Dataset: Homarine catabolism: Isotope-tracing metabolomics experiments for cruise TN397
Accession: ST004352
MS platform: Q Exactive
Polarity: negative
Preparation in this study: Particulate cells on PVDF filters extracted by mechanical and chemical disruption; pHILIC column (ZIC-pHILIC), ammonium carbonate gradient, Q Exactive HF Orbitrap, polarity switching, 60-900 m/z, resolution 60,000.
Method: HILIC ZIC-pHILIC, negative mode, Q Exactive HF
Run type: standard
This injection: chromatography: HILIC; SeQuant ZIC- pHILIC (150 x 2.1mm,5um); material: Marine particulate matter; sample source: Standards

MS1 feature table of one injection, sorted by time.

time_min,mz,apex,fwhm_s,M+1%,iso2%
3.34,248.766,5.4e4,26,-,-
3.36,141.001,1.2e5,17,-,-
3.36,150.030,6.8e4,28,-,-
3.37,96.044,6.0e4,16,-,-
3.37,96.019,5.8e4,21,-,-
3.37,88.039,4.4e4,14,-,-
3.39,76.987,3.7e5,10,-,-
3.39,93.028,6.2e4,17,-,-
3.39,61.043,5.9e4,11,-,-
3.40,95.975,5.8e4,5,-,-
3.40,107.049,4.3e4,10,-,-
3.42,80.011,4.7e4,14,-,-
3.44,68.024,9.2e4,20,-,-
3.44,239.140,7.0e4,15,-,-
3.44,117.928,6.4e4,45,-,-
3.44,228.070,6.0e4,29,-,-
3.45,101.035,5.5e4,23,-,-
3.45,117.091,5.2e4,28,-,-
3.45,222.970,4.2e4,14,-,-
3.47,132.031,7.4e4,4,-,-
3.47,164.057,4.9e4,25,-,-
3.48,151.039,4.0e4,12,-,-
3.49,114.935,8.5e4,11,-,-
3.49,95.975,5.4e4,7,-,-
3.49,78.918,4.7e4,5,-,-
3.51,149.059,1.5e5,16,-,-
3.51,91.039,5.3e4,19,-,-
3.52,221.154,4.8e4,7,-,-
3.52,90.970,4.8e4,7,-,-
3.54,123.055,4.2e5,14,-,-
3.54,133.038,1.5e5,14,-,-
3.54,110.071,4.6e4,8,-,-
3.54,114.055,3.9e4,5,-,-
3.56,213.089,7.4e4,8,-,-
3.56,72.992,6.7e4,5,-,-
3.57,179.057,3.9e4,6,-,-
3.59,211.058,2.0e5,16,-,-
3.59,129.055,4.0e4,5,-,-
3.60,184.039,5.7e4,11,-,-
3.60,110.975,5.2e4,5,-,-
